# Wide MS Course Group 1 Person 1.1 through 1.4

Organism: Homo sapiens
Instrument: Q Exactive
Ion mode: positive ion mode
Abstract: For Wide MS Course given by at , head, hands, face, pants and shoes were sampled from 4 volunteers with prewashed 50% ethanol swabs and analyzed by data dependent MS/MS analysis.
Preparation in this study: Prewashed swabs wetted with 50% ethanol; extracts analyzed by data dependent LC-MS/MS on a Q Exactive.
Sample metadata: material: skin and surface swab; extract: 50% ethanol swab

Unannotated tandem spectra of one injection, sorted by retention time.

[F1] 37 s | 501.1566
#m/z	rel_int [%]
84.082	2
95.131	1
120.082	9
137.061	6
143.099	2
166.088	9
206.058	3
317.084	19
338.134	7
381.683	2
474.809	2
487.846	2
501.157	100

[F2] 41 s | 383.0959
#m/z	rel_int [%]
80.089	3
84.046	3
85.029	6
95.949	4
97.030	4
116.072	4
120.082	18
127.040	6
136.063	7
136.077	4
151.040	5
162.079	13
166.088	8
185.045	32
206.069	6
221.046	15
234.065	4
234.127	4
252.072	89
253.080	7
383.094	100

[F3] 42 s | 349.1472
#m/z	rel_int [%]
85.030	4
86.098	9
106.051	3
111.036	2
114.041	2
120.082	4
121.066	2
139.031	3
139.041	13
151.076	15
152.081	3
171.065	14
191.062	2
201.126	4
203.061	3
205.019	2
207.035	8
215.044	2
215.062	10
218.069	2
218.107	9
219.056	7
233.072	2
251.133	2
267.137	2
317.126	3
331.142	16
332.153	2
349.147	100

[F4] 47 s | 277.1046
#m/z	rel_int [%]
79.055	8
83.050	16
84.046	35
84.961	12
85.066	9
86.061	7
86.098	18
87.045	16
95.050	16
97.066	13
99.045	13
107.087	10
109.066	14
109.103	9
116.072	100
120.082	14
123.045	8
132.103	15
136.076	99
144.103	12
145.062	9
149.014	15
149.023	74
165.092	12
185.014	12
187.030	11
189.126	12
203.026	33
207.055	10
210.900	12
213.044	9
219.058	16
228.911	17
237.026	9
259.119	44

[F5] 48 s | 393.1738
#m/z	rel_int [%]
120.081	11
131.052	1
140.184	1
149.025	12
150.026	7
151.030	1
166.086	8
167.036	1
257.074	1
361.153	3
362.154	1
393.173	100

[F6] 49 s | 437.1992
#m/z	rel_int [%]
86.025	1
149.025	11
150.027	1
167.035	1
306.160	2
437.199	100

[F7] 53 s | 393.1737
#m/z	rel_int [%]
120.083	2
123.045	1
125.097	1
143.108	1
149.023	11
150.027	6
151.030	1
151.040	1
166.089	2
167.036	1
173.217	1
304.095	1
361.146	4
393.173	100

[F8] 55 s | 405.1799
#m/z	rel_int [%]
151.040	6
188.071	11
199.064	34
217.075	47
218.082	7
227.059	15
235.089	7
245.047	4
245.069	100
246.073	11
263.080	13
303.086	13
341.170	7
359.180	9

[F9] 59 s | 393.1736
#m/z	rel_int [%]
107.086	1
120.082	3
125.098	3
143.109	3
149.023	12
150.027	9
151.029	1
166.087	1
167.036	1
168.040	1
188.073	3
199.066	1
205.100	1
217.077	2
244.767	1
253.055	1
303.091	1
304.094	1
361.146	6
362.158	1
386.854	1
393.173	100

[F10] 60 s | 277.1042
#m/z	rel_int [%]
95.050	11
99.045	20
115.059	9
120.082	19
123.966	14
125.097	15
144.103	37
149.023	80
153.092	13
170.059	10
180.092	11
249.031	13
259.115	100
272.045	12

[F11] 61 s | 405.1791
#m/z	rel_int [%]
104.072	4
139.041	4
151.039	9
167.072	4
181.054	4
188.073	17
199.064	35
200.070	4
205.100	5
217.075	61
218.078	7
227.059	16
227.095	4
235.085	7
245.046	6
245.069	100
246.077	13
263.080	15
303.086	18
341.163	9
359.174	11

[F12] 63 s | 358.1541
#m/z	rel_int [%]
85.030	10
86.097	5
114.093	8
125.097	4
127.041	3
145.052	9
183.115	4
199.064	37
217.074	62
218.081	8
227.060	22
235.089	8
245.046	5
245.069	100
246.074	16
263.079	14

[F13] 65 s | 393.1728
#m/z	rel_int [%]
86.025	1
120.082	2
146.061	1
149.023	14
150.027	8
151.030	1
151.041	2
152.044	1
166.089	1
167.036	1
182.838	1
188.073	4
205.099	1
282.105	1
303.092	3
304.094	3
321.310	1
361.147	10
362.156	2
393.173	100

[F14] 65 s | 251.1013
#m/z	rel_int [%]
81.071	6
83.050	4
85.030	3
85.066	4
87.045	5
89.061	5
95.086	5
97.030	4
103.040	7
107.087	7
109.066	7
113.154	3
120.082	10
123.082	6
123.967	3
125.061	4
125.097	13
128.988	4
133.067	5
133.087	5
135.082	3
136.065	3
136.075	12
137.078	6
139.041	23
147.084	5
152.032	24
166.088	14
181.052	3
183.016	7
187.030	4
200.921	4
201.047	4
228.917	7
246.994	47
251.103	100

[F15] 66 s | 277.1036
#m/z	rel_int [%]
84.046	12
85.030	11
86.061	14
93.071	12
95.087	17
97.030	13
97.066	13
99.045	12
109.066	15
113.061	10
114.092	18
118.040	11
120.082	22
123.081	13
139.042	17
149.025	100
151.040	13
189.023	41
216.057	11
228.910	18
244.890	11
249.029	16
254.036	17
255.039	12
259.115	93
260.121	13
267.885	16
272.048	44

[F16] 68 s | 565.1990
#m/z	rel_int [%]
144.083	3
146.060	19
159.094	3
188.047	3
188.070	100
189.074	14
205.097	35
206.103	4

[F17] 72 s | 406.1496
#m/z	rel_int [%]
87.045	5
104.071	30
123.046	14
139.040	5
147.046	5
151.041	51
165.057	9
167.072	3
181.051	4
188.073	4
193.052	5
285.078	3
303.055	4
303.086	100
304.089	21

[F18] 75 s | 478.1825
#m/z	rel_int [%]
113.073	16
115.088	7
116.071	3
123.045	4
151.040	11
159.076	100
160.081	7
176.103	84
177.108	4
217.090	4
303.085	23
431.900	3

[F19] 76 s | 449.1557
#m/z	rel_int [%]
84.046	14
123.046	14
130.050	64
139.040	6
147.046	5
147.078	100
148.082	4
151.041	32
230.189	3
303.086	60
304.092	7
309.012	4

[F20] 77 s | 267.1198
#m/z	rel_int [%]
79.055	9
81.071	18
84.082	10
85.066	10
93.071	10
95.050	12
95.087	34
99.045	32
105.071	12
107.087	13
109.067	40
111.045	9
111.082	11
121.066	10
123.045	12
123.082	47
125.060	14
135.082	11
136.063	15
139.077	14
149.098	9
162.093	17
165.092	10
166.087	13
167.108	10
191.072	10
199.029	12
208.099	17
209.081	49
227.024	15
241.041	11
244.889	17
245.010	100
249.115	14
251.096	9
251.129	15

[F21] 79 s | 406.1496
#m/z	rel_int [%]
87.045	8
104.071	26
123.046	10
139.041	12
147.045	4
151.039	53
163.040	5
181.052	9
205.085	3
303.055	6
303.086	100
304.090	22

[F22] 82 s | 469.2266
#m/z	rel_int [%]
91.927	2
123.038	2
123.046	12
139.039	22
147.045	2
154.150	2
165.057	3
181.050	2
267.123	3
291.086	14
469.225	100

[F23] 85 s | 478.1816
#m/z	rel_int [%]
113.072	15
115.088	7
159.076	100
160.082	9
176.103	72
177.108	7

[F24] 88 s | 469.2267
#m/z	rel_int [%]
123.044	14
139.039	32
147.046	2
165.057	5
181.053	1
207.066	2
216.259	2
225.114	1
267.123	2
291.086	22
292.094	2
306.707	1
403.267	1
469.226	100

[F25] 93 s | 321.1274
#m/z	rel_int [%]
81.071	7
86.097	7
95.050	8
97.066	10
99.046	24
102.093	11
109.066	9
123.045	7
139.040	8
145.051	6
147.951	6
165.092	9
181.051	7
193.140	8
223.134	20
241.147	11
257.073	9
303.142	100
304.151	30

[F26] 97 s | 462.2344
#m/z	rel_int [%]
85.030	6
119.087	6
127.041	8
135.081	11
139.041	6
157.103	5
161.098	6
165.093	7
175.078	10
175.113	4
187.114	7
189.128	4
199.115	6
201.130	8
203.110	12
211.113	4
217.126	8
229.125	8
247.132	34
248.139	5
265.116	6
265.143	100
266.147	20

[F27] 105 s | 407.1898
#m/z	rel_int [%]
86.098	1
87.045	1
95.050	1
97.030	1
99.045	1
104.072	1
107.086	1
117.018	1
118.138	1
123.046	4
124.041	4
125.061	3
137.060	6
139.039	5
143.107	1
151.041	4
153.057	3
163.041	1
163.113	1
165.056	1
184.076	1
185.082	2
189.078	1
195.067	1
213.078	1
249.102	1
249.983	1
262.037	1
276.149	1
303.092	3
304.095	1
347.128	1
347.167	19
348.170	5
375.169	3
407.188	100

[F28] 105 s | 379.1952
#m/z	rel_int [%]
84.082	1
85.030	2
86.098	1
97.030	2
99.045	1
101.061	3
103.040	1
109.066	1
111.045	1
123.044	13
125.061	1
127.041	4
135.046	1
139.041	4
144.082	1
147.045	2
153.056	2
163.041	3
165.055	6
170.060	1
171.151	1
176.013	1
177.057	3
181.052	1
183.067	1
185.083	8
193.050	22
194.056	1
223.063	1
237.032	1
309.078	1
315.048	1
317.106	1
327.092	6
345.096	6
379.194	100

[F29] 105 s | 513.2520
#m/z	rel_int [%]
81.911	1
83.996	1
84.046	1
86.098	1
123.046	1
137.052	1
137.060	4
139.040	2
153.056	1
155.084	1
167.072	1
185.084	5
221.096	1
229.158	1
239.022	1
241.143	1
251.126	1
259.071	1
283.057	1
283.154	1
297.134	1
303.952	1
363.316	1
451.163	1
513.251	100

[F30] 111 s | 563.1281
#m/z	rel_int [%]
98.977	10
116.988	7
143.001	11
158.996	23
161.012	9
167.073	14
170.999	8
177.010	17
185.012	13
189.010	11
198.087	14
201.007	10
203.025	6
219.018	33
231.105	5
237.028	28
259.053	6
280.030	7
283.054	7
287.049	8
295.048	12
301.064	7
313.064	14
337.065	6
351.061	10
385.079	11
403.091	29
404.101	7
427.090	21
445.100	13
517.122	100
518.127	27
519.133	5
535.132	14
536.148	6
563.128	12

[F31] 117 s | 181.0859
#m/z	rel_int [%]
79.055	12
81.070	18
83.050	10
93.071	39
95.050	75
95.086	24
97.065	35
99.044	50
99.082	15
105.071	12
107.087	25
109.066	17
109.101	16
111.081	21
113.964	50
119.086	17
121.030	18
121.065	29
121.101	32
123.044	27
123.081	61
125.060	32
131.974	21
135.080	66
136.077	15
137.060	10
137.096	23
139.075	16
141.959	10
147.081	10
153.093	16
159.969	15
163.075	100
163.114	12
165.091	27
181.088	80

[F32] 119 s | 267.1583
#m/z	rel_int [%]
81.071	15
85.065	14
89.060	13
93.070	18
95.050	23
95.087	18
97.065	16
99.044	48
101.060	21
107.086	20
109.066	29
111.081	16
121.066	13
121.103	21
123.080	36
125.060	26
135.081	16
139.075	15
141.093	17
145.103	18
149.023	21
149.096	34
163.112	16
167.107	32
171.117	14
173.096	20
189.127	27
191.106	39
207.138	21
209.117	100
210.121	13
211.075	17
231.138	25
249.111	20
249.148	68
267.162	87

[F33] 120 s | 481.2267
#m/z	rel_int [%]
85.030	1
86.097	1
123.045	1
135.057	3
136.077	1
137.061	2
149.062	4
151.039	7
167.142	1
177.055	17
178.060	3
181.052	1
184.076	1
185.083	1
213.093	1
241.089	1
268.085	1
273.116	2
297.113	1
301.112	3
350.186	1
449.204	1
481.225	100

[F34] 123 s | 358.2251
#m/z	rel_int [%]
77.006	11
89.060	7
95.016	33
121.032	5
145.068	27
147.047	22
179.107	3
189.094	100
190.096	14
191.092	3
197.117	9
277.146	52
278.148	11
295.157	15

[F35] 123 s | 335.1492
#m/z	rel_int [%]
120.080	1
317.139	22
318.141	5
319.140	1
335.149	100

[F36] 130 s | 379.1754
#m/z	rel_int [%]
246.135	1
361.165	18
362.168	5
363.165	1
379.176	100

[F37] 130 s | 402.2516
#m/z	rel_int [%]
77.006	18
95.016	48
121.032	5
145.068	100
146.070	11
147.047	39
148.049	4
165.057	4
189.094	32
190.096	5
191.074	8
233.120	20
234.122	4
321.172	39
322.175	11

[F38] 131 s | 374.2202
#m/z	rel_int [%]
77.006	22
89.060	3
95.016	65
96.015	3
121.032	5
145.068	100
146.070	9
147.047	44
148.049	4
165.058	4
189.094	32
190.097	5
191.073	7
233.120	15
321.172	24
322.175	6

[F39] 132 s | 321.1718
#m/z	rel_int [%]
77.006	23
95.016	100
96.015	6
107.049	4
113.027	3
121.032	5
145.068	56
146.070	5
147.047	26
165.058	3
184.057	5
189.094	14
193.062	4
205.016	3
250.078	10

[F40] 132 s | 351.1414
#m/z	rel_int [%]
83.050	1
85.029	1
85.066	1
86.098	1
87.045	2
95.051	2
95.087	2
97.030	2
99.046	2
99.082	1
101.061	1
105.071	1
107.050	4
107.087	1
109.066	2
111.046	1
111.082	1
120.083	2
121.067	2
123.045	2
123.082	1
125.061	1
125.097	1
135.081	1
137.061	1
137.097	1
149.098	2
161.098	1
163.078	2
165.093	2
181.051	2
184.057	4
193.062	3
250.078	8
293.139	1
351.141	100
